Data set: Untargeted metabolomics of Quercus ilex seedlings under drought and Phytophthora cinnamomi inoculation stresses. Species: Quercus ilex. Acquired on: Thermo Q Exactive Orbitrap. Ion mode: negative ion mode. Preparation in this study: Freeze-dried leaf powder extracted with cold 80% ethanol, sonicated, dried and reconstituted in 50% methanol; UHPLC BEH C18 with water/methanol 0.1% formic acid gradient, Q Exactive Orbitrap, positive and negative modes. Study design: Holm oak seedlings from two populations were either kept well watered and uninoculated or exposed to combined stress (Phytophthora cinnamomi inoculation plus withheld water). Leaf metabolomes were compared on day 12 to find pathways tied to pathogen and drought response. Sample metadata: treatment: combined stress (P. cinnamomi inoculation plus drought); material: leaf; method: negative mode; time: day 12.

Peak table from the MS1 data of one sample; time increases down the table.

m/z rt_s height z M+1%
481.1713 472 9.3e5 1 26
78.9590 472 2.4e6 - -
473.2730 472 1.4e6 - -
587.2494 472 1.1e6 1 36
633.2550 472 8.6e5 1 38
405.2855 473 3.8e6 1 24
507.2441 473 1.8e6 1 25
89.0244 473 1.3e6 - -
221.9467 473 2.8e6 - -
517.2286 474 1.2e6 1 24
101.9337 475 2.6e6 - -
481.2289 475 3.0e6 1 22
791.1438 475 1.5e6 1 40
113.9887 476 8.5e6 - -
677.1505 476 4.1e6 1 40
445.2442 476 5.2e6 1 27
89.0243 476 1.4e6 - -
571.2756 476 8.0e5 1 32
577.2864 476 2.5e6 1 33
397.2722 476 9.6e5 1 21
475.2887 477 7.2e6 1 26
78.9590 477 2.2e6 - -
493.2474 477 2.0e6 1 29
112.9818 477 2.7e6 - -
459.2729 477 1.2e6 1 31
567.3382 477 1.1e6 1 29
577.2647 477 1.0e6 1 32
269.1758 477 9.7e5 1 22
853.1595 478 1.7e6 1 50
807.1540 478 7.8e5 1 42
91.0036 478 3.9e6 - -
479.1557 478 2.7e6 1 25
112.9815 478 2.7e6 - -
113.9887 478 8.9e6 - -
112.9820 479 2.7e6 - -
193.0868 479 1.7e6 1 14
305.0816 479 7.8e5 - -
353.2330 479 1.6e6 1 28
483.2445 479 1.3e6 1 26
112.9822 480 2.6e6 - -
78.9590 480 2.2e6 - -
495.2447 480 1.6e6 1 25
349.0358 480 7.7e5 - -
325.1055 480 3.9e6 1 14
347.0874 480 2.4e6 1 13
797.1721 480 1.6e6 1 53
477.2471 480 9.7e5 1 29
317.0979 481 5.3e6 1 16
385.0854 481 2.0e6 1 14
377.1813 481 1.0e6 1 23
379.0684 481 9.7e5 - -
453.0729 481 8.5e5 - -
499.2293 481 8.3e5 1 29
311.0811 481 1.5e6 1 17
369.0693 481 1.3e6 1 15
165.1283 481 1.1e6 - -
110.9757 481 4.5e6 - -
325.2017 481 1.1e6 1 24
385.9384 481 8.1e5 - -
601.3227 482 2.9e6 1 38
473.2730 482 1.0e6 1 26
511.2546 482 8.7e5 1 32
505.3018 482 8.2e5 1 33
520.9096 482 4.4e6 1 12
463.1926 482 1.7e6 1 19
395.2048 483 5.2e6 1 21
425.1945 483 1.7e6 1 19
310.1634 483 9.8e5 - -
357.2644 483 7.0e6 1 20
91.0036 483 4.8e6 - -
739.1666 483 3.2e6 1 47
639.3383 483 8.4e5 1 37
425.2520 483 8.2e5 1 31
78.9590 484 2.0e6 - -
99.9256 484 8.7e5 - -
112.9816 485 2.8e6 - -
695.4007 485 2.1e6 1 41
577.2863 485 1.4e6 - -
197.9631 485 9.2e5 - -
763.3885 485 8.5e5 1 42
841.1984 485 1.0e6 1 40
249.1106 486 6.6e6 1 13
317.0979 486 1.8e6 1 14
183.1389 486 1.6e6 1 12
89.0243 486 1.6e6 - -
325.1055 486 1.0e6 1 15
377.1813 486 8.7e5 1 21
385.0854 486 7.9e5 - -
781.1772 486 1.5e6 1 49
539.2495 486 8.2e5 1 26
495.2447 487 1.7e6 1 28
599.3069 487 1.1e6 1 36
445.2442 488 1.9e6 1 26
325.2017 489 1.0e6 1 19
389.2907 489 1.3e6 1 23
797.1721 489 8.3e5 1 60
711.3958 489 8.0e5 1 35
144.9233 489 2.3e6 - -
78.9590 489 2.3e6 - -
89.0243 489 1.6e6 - -
